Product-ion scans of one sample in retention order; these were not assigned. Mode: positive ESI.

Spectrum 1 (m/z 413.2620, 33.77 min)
129.0650 5
171.0048 5
188.9718 4
255.1314 23
269.2411 22
273.2095 3
287.1845 6
301.0814 100
311.2127 4
313.1233 6
353.2714 4
395.3270 20
396.3460 10

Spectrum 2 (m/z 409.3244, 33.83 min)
123.0296 11
183.2062 4
187.1848 6
191.1270 9
193.0956 4
203.2433 8
217.1256 15
227.2568 5
249.2391 5
255.1955 8
265.1559 15
269.1832 4
279.2747 7
291.2563 6
291.8642 5
293.2548 6
294.3621 6
296.9352 15
297.8354 6
309.2407 8
310.7707 5
329.2484 5
335.2733 9
336.2426 6
349.3457 56
351.2082 20
353.2590 12
363.4165 8
365.1410 10
367.3314 5
373.2897 9
380.1997 5
390.6512 9
391.3532 100
392.4198 45
400.3948 20

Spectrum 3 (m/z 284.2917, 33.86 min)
130.0886 3
134.1115 7
152.1922 6
153.1075 6
154.9883 4
172.0612 7
183.1414 5
198.1485 9
210.0380 13
224.1132 18
230.1956 7
237.1957 5
238.2411 12
240.0535 11
242.0498 30
243.0175 5
247.2728 7
249.1116 5
256.2137 4
266.2122 88
267.1369 100
268.2068 17

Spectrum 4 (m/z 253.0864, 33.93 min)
59.0403 27
111.1063 4
139.0813 4
141.1133 3
151.0963 8
153.0851 5
163.0905 5
165.0261 6
168.9350 15
175.0358 7
177.1303 14
192.9763 61
194.9765 99
197.1739 14
207.0713 13
211.0430 83
217.1466 27
235.1231 100
236.1756 10

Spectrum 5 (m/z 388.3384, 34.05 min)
269.0612 4
285.1234 4
296.3694 6
333.1299 3
339.3169 4
343.2135 5
370.3585 26
371.2414 100

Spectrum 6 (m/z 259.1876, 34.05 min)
101.1040 58
125.1470 71
156.9582 100
171.8835 62
175.1111 93
217.0146 91

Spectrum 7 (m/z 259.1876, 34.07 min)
85.0108 3
122.9735 4
129.0455 32
135.1192 14
147.0000 100
161.1115 4
175.0525 5
178.8690 4
199.1218 9
203.1339 10
213.1864 19
215.1131 9
216.1611 3
217.0467 9
231.0185 7
235.8141 4
241.0927 45
242.0982 4
245.8465 5

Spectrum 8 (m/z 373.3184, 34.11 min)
129.0803 17
130.0345 10
131.0197 8
147.0633 13
147.9877 17
149.0547 13
187.1485 4
241.1315 5
242.2699 22
243.2256 21
259.1949 11
260.1943 57
261.1562 100
355.3031 10
356.0937 4
357.0706 15

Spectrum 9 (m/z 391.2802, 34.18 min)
113.0654 25
148.9756 76
166.9782 18
261.0385 26
279.0971 100

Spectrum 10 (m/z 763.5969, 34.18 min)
184.0710 100
185.0745 20
186.0762 8
272.3270 3
391.2672 3
395.3924 3
519.1863 3
609.9875 3
643.0848 3
658.2065 4
699.2268 3
734.0552 3

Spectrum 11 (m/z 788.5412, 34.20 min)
111.0428 4
184.0710 100
185.0739 3
201.1095 11
313.2334 42
401.2120 22
513.3341 6

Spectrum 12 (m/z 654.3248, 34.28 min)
184.0320 4
255.0555 4
283.1125 4
391.1375 5
447.1294 12
448.1828 15
482.3731 4
506.5214 5
509.4124 4
569.2534 14
573.4512 3
582.3000 4
590.9698 3
592.1473 3
593.7960 8
596.5302 6
598.4193 7
612.4216 3
636.5360 16
637.3143 100
638.1508 10

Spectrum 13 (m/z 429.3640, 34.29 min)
98.9832 100
208.9506 62
318.9186 12
341.0148 7
359.0255 10
370.9570 4
371.9533 5

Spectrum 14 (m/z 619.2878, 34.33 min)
361.1479 5
417.2202 9
473.3445 6
507.1933 9
533.2672 3
563.2485 57
589.2778 100

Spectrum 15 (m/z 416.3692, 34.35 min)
119.0844 5
296.3424 15
357.9963 3
371.2621 100
398.2770 11
399.3135 20
407.7552 8

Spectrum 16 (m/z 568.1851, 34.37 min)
355.1002 3
371.0775 58
507.3799 4
508.4485 6
509.5972 4
519.1320 100
520.0089 4
533.4133 4
550.6719 20
551.5183 7
559.6378 4

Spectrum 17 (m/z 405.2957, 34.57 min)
97.0754 7
111.0483 4
130.0829 4
149.0216 100
153.8180 4
164.9185 8
190.9137 4
214.1736 4
229.0116 4
229.9199 7
231.9559 5
250.0742 3
250.0808 3
303.1694 4
346.8196 9
365.8941 8
385.8683 4

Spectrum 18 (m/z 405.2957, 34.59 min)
99.0797 8
113.0443 59
127.0110 61
141.1545 11
148.9023 18
166.9939 8
195.1032 4
207.1292 8
223.1273 4
247.0802 17
261.0182 100
265.1332 17
270.0597 4
275.1332 71
279.1390 88
289.2480 13
293.1791 47
297.9537 3
305.7720 4
307.0947 10
308.7249 4
317.2171 5
345.1475 14
347.1896 13
349.2418 9
361.1359 11
369.3056 4
371.0262 3
378.2549 4
387.1831 60
388.1331 23
389.1674 5
395.9887 6
396.8498 10

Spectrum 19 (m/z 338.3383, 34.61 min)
253.8611 4
256.2185 100
257.3156 5
279.0112 3
293.2621 3
303.2879 9
320.2856 18
321.2826 18

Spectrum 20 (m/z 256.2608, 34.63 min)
116.9190 3
124.9443 4
126.0972 4
142.1059 4
143.9472 7
155.1421 6
157.0972 6
161.0069 4
163.1020 8
166.0847 5
183.0710 10
192.1007 4
196.0647 21
196.9586 4
200.1958 7
212.8043 4
214.0215 13
219.1007 5
220.1499 21
221.2777 13
238.2518 100
239.2151 63

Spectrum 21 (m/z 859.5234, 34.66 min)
184.0368 48
185.0152 20
210.9894 13
345.2590 15
496.4133 10
558.6752 16
563.7352 11
599.5625 64
603.5250 13
621.1822 10
645.5071 9
674.6072 26
676.6631 11
683.5378 10
723.6760 8
728.6803 11
729.8286 12
733.4133 11
736.1801 14
739.7844 18
745.5779 24
772.6866 49
773.8553 17
774.7069 26
799.5625 18
801.4171 18
803.5349 26
815.1238 46
824.9301 13
827.6511 26
832.2787 10
840.9680 31
841.5916 100
842.7515 30
843.6338 15
850.7449 9

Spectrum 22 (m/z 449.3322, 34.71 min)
109.1335 8
133.0975 4
149.9149 7
166.9563 10
197.7910 4
289.2037 8
293.3467 5
294.1689 4
309.2216 7
325.3570 7
329.2091 6
339.2055 7
361.1280 5
364.0642 12
364.9960 11
366.7495 4
369.1909 5
387.3488 12
389.1645 32
390.7815 4
391.3883 10
392.0062 18
393.1195 16
404.2275 10
405.2650 15
406.3152 6
407.4591 9
413.3691 13
414.3497 6
421.3594 7
422.1822 10
431.2341 100
432.1480 14
433.2406 17
434.7827 5
440.2371 7

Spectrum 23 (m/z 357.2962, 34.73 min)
87.1018 4
113.0753 12
115.0247 39
133.0021 24
227.1881 23
245.1981 100
269.1212 3
339.1893 19
340.2711 9

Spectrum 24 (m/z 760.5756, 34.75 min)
183.9678 100
219.1671 6
220.2092 6
281.0343 7
282.0466 4
431.0294 4
504.1347 3
505.1591 5
547.3724 5
575.5630 6
617.4448 3
675.1693 4
725.3895 3
742.0006 5
742.8304 15
743.5609 16

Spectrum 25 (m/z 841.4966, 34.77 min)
379.3642 8
427.3713 6
458.5426 8
464.2870 8
487.1188 7
489.5414 5
507.2950 28
517.5308 9
581.6101 43
586.2921 8
603.3792 9
633.4760 6
634.7510 6
637.4902 13
641.2551 7
655.4177 18
656.5948 45
674.5497 9
705.5713 40
721.7195 9
743.4792 11
749.4375 6
754.5795 12
755.6317 9
756.5210 90
761.7467 6
776.5475 7
781.6011 24
782.6145 7
783.6304 15
784.5385 11
787.7513 6
798.6123 14
811.5239 12
823.5815 100
831.9819 18

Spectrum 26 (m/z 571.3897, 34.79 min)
195.0547 8
210.9403 8
279.2484 9
287.0067 8
319.3128 10
371.1167 12
374.2690 15
383.2015 8
411.3519 9
422.1216 7
431.2525 8
435.5274 7
449.8582 7
456.9445 13
463.1042 8
466.3620 7
479.2639 10
486.0283 19
487.0993 30
495.4332 9
497.2935 9
511.3221 24
513.3931 22
522.1353 23
525.3968 8
526.5381 12
527.1668 8
529.2761 13
535.8213 15
543.3380 18
544.0637 14
544.8838 15
553.4447 100
554.4171 56
562.7537 52
563.5292 12

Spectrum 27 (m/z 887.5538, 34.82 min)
184.0621 30
340.3659 17
487.2033 10
511.1039 11
549.2814 13
576.5657 9
618.5359 11
623.5779 14
624.6298 13
626.6331 23
627.7061 100
646.2960 9
689.7318 16
699.8020 14
747.9572 12
766.5840 10
769.6398 21
773.5581 12
787.8127 9
789.4095 12
800.6387 12
801.7406 18
802.5667 9
816.9580 24
827.8500 14
828.7358 11
831.4956 69
835.5732 11
843.5795 23
849.4978 10
853.0760 11
869.7495 81
870.5500 27
871.1628 15
878.0375 15
881.5565 9

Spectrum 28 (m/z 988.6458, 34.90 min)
313.2123 51
401.2183 39
513.3583 79
529.2682 11
562.5362 3
601.3307 13
641.4386 5
713.5194 100
729.4426 18
841.5880 32
842.5680 3
843.5742 4
869.6560 3
903.5045 8
928.5165 3
970.4293 14
971.5757 21
979.5504 3

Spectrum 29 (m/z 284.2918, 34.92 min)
99.0937 5
105.0658 5
116.0923 4
123.0422 6
133.0818 4
142.0967 3
177.1533 6
178.1797 10
184.1306 6
185.1931 4
187.0230 7
202.2412 6
210.8634 4
213.2088 4
224.0870 9
225.1402 6
228.2750 3
230.2903 5
238.0088 5
239.1699 3
240.0233 6
248.1683 3
249.2840 10
257.0159 5
259.1057 3
266.1763 97
267.1847 100

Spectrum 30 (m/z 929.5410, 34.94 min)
283.0780 7
286.9180 8
398.1946 9
529.3688 9
618.5184 10
632.1911 7
639.3719 6
659.6094 11
669.6716 100
759.6483 10
762.2478 9
763.6000 9
767.7968 8
783.9393 7
789.8568 8
791.5466 8
794.8528 8
809.4493 9
810.6210 17
827.1591 12
828.6418 7
834.7216 21
841.6176 8
842.6447 6
844.6061 26
845.4569 7
869.4319 15
870.4425 15
887.3628 11
892.6256 8
898.4204 8
902.3813 6
911.4784 41
912.8265 16
913.4528 8
929.5405 41

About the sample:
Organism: Homo sapiens
MS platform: LTQ Orbitrap Velos
Preparation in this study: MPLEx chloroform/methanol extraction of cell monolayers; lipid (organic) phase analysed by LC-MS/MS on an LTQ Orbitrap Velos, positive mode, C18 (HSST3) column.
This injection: method: lipidomics LC-MS/MS, positive mode, C18 column, LTQ Orbitrap Velos; time: 24 h; material: cultured lung cells, lipid extract; extract: MPLEx chloroform/methanol, organic phase (lipids); strain: Calu-3; treatment: pandemic H1N1 influenza virus (Cal04)
Title: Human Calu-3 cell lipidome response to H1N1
